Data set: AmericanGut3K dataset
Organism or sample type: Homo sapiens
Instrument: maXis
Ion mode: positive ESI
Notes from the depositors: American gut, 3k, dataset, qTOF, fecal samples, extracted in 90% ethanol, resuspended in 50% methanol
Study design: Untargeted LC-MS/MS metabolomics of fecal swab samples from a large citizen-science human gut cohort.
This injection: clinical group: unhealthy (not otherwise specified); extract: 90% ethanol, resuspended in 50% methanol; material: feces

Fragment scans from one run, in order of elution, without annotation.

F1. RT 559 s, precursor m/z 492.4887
98.9831 / 9999; 187.0309 / 2168; 257.2601 / 1626; 264.2680 / 1675; 322.6749 / 1921; 435.3701 / 3645;
453.3308 / 2118; 489.3314 / 2265; 490.3469 / 2020; 490.4586 / 4089

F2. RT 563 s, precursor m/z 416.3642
122.0715 / 349; 150.0671 / 909; 151.0748 / 7831; 152.0791 / 1354; 164.0831 / 349; 177.0901 / 629;
191.1073 / 1225; 205.1211 / 520; 416.3640 / 9999

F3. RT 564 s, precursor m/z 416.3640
123.0797 / 355; 150.0666 / 1631; 151.0748 / 7900; 152.0794 / 1026; 177.0893 / 332; 191.1039 / 1365;
192.1104 / 326; 205.1208 / 360; 416.3648 / 9999

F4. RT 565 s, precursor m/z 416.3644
150.0669 / 730; 151.0745 / 4926; 152.0793 / 604; 177.0887 / 434; 191.1057 / 1335; 205.1196 / 322;
416.3651 / 9999

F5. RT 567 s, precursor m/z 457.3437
95.0839 / 767; 152.1553 / 671; 263.1363 / 767; 263.2206 / 767; 344.0909 / 1278; 374.3387 / 767;
439.3147 / 703; 454.5326 / 735; 455.3405 / 991; 457.3460 / 9999

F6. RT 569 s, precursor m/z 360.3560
91.0534 / 474; 149.1308 / 406; 159.1226 / 355; 164.1261 / 423; 181.1246 / 423; 268.3005 / 660;
280.2452 / 423; 283.1936 / 321; 300.1854 / 575; 360.3613 / 9999

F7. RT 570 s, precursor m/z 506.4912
98.9838 / 1450; 236.2373 / 1100; 253.2701 / 1225; 264.2689 / 9999; 265.2736 / 1525; 268.3038 / 1100;
282.2780 / 2776; 503.2839 / 2175; 504.4648 / 1350; 506.4950 / 8651

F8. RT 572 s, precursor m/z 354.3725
147.1165 / 1348; 157.1034 / 839; 162.9094 / 659; 181.1591 / 1018; 195.1195 / 539; 251.1919 / 1048;
336.3564 / 1317; 352.2994 / 1048; 352.3496 / 868; 354.3680 / 9999

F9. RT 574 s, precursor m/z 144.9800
121.9649 / 9999; 123.9655 / 911; 131.9597 / 1738; 144.9820 / 2780

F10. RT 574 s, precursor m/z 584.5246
252.2676 / 3850; 270.2782 / 1256; 476.4837 / 603; 506.4901 / 1706; 524.5048 / 9999; 525.5082 / 2644;
526.5103 / 696; 566.5123 / 4301; 567.5199 / 1874; 584.5264 / 8319

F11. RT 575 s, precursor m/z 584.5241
252.2678 / 4514; 270.2808 / 1139; 476.4768 / 1319; 506.4929 / 1361; 524.5057 / 9999; 525.5099 / 4274;
526.5171 / 1147; 566.5109 / 5336; 567.5131 / 1593; 584.5291 / 7944

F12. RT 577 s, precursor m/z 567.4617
254.2862 / 1843; 266.2831 / 3025; 268.2668 / 1523; 284.2928 / 6835; 310.2726 / 2145; 510.4847 / 1503;
534.5305 / 2104; 552.5358 / 9999; 553.5419 / 2204; 567.4565 / 5493
